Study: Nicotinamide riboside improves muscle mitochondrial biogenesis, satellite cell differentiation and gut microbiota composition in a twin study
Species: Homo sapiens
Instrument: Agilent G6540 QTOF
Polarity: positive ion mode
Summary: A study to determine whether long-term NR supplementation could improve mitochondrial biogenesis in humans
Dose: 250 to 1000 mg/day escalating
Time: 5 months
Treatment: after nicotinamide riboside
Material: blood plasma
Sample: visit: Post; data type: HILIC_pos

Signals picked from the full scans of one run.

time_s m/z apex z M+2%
25 1194.819 3.1e4 1 36
25 560.466 1.2e4 - -
26 515.414 1.2e6 1 9
26 532.441 1.1e6 1 9
26 663.456 8.5e5 1 10
26 537.395 5.7e4 1 10
26 604.461 4.9e4 1 11
26 553.369 2.5e4 1 17
26 559.451 2.1e4 - -
26 329.215 2.0e4 1 -
26 621.311 1.9e4 - -
26 647.459 1.3e4 - -
26 707.491 1.2e4 1 -
26 499.435 1.1e4 1 -
26 607.391 9.1e3 - -
26 750.409 7.0e3 1 -
26 546.453 5.9e3 - -
26 721.506 4.5e3 - -
26 347.224 3.4e3 - -
26 431.179 4.2e4 1 -
26 531.409 4.1e4 - -
26 429.373 3.0e4 - -
26 637.306 2.0e4 - -
26 654.332 1.7e4 1 -
26 566.411 1.5e4 - -
26 565.404 1.3e4 - -
26 567.419 1.2e4 - -
26 549.410 1.2e4 - -
26 571.448 1.2e4 1 -
26 473.319 9.9e3 - -
26 550.415 9.8e3 - -
26 445.368 8.4e3 - -
26 439.203 4.0e3 - -
26 419.317 3.7e3 - -
27 338.343 5.4e5 1 4
27 551.425 7.3e4 1 19
27 226.181 5.9e4 - -
27 228.196 5.2e4 1 -
27 430.379 4.1e4 1 8
27 675.678 2.8e4 - -
27 244.191 2.2e4 1 -
27 742.401 1.7e4 1 -
27 208.170 9.7e3 - -
27 399.251 8.0e3 - -
27 369.351 7.9e3 - -
27 728.386 7.2e3 - -
27 366.372 6.2e3 - -
27 583.414 6.0e3 - -
27 643.530 5.0e3 - -
27 530.312 3.9e3 - -
27 639.190 3.8e3 - -
27 601.426 3.3e3 1 -
27 191.143 3.2e3 - -
27 598.397 2.7e3 - -
27 630.328 2.6e3 - -
27 254.212 2.6e3 - -
27 568.297 2.6e6 1 6
27 585.272 2.1e6 1 7
27 640.318 1.5e5 1 9
27 299.140 1.4e5 1 -
27 584.264 1.2e5 - -
27 816.423 7.9e4 1 12
27 392.192 7.2e4 1 3
27 622.308 5.1e4 1 15
27 581.240 3.2e4 1 -
27 577.482 2.8e4 1 28
27 583.255 2.5e4 - -
27 575.467 2.5e4 1 -
27 336.325 1.9e4 1 -
27 281.248 1.8e4 1 -
27 714.369 1.8e4 1 -
27 436.218 1.3e4 - -
27 595.493 1.3e4 1 -
27 312.159 1.2e4 - -
27 589.225 1.2e4 - -
27 573.253 1.1e4 - -
27 279.232 1.1e4 1 -
27 464.213 1.0e4 - -
27 283.108 1.0e4 - -
27 418.243 9.8e3 - -
27 593.479 8.6e3 - -
27 573.454 8.4e3 1 -
27 386.218 7.3e3 - -
27 352.321 6.8e3 - -
27 450.233 6.6e3 - -
27 1223.453 6.6e3 - -
27 177.055 6.6e3 - -
27 223.097 6.6e3 - -
27 888.445 6.2e3 1 -
27 596.311 5.8e3 - -
27 430.244 5.6e3 - -
27 694.330 5.5e3 1 -
27 354.337 5.4e3 - -
27 475.298 5.2e3 1 -
27 269.226 5.1e3 - -
27 591.462 5.1e3 - -
27 607.253 4.8e3 1 -
27 623.227 4.8e3 1 -
27 712.340 4.5e3 - -
27 1036.566 3.7e3 - -
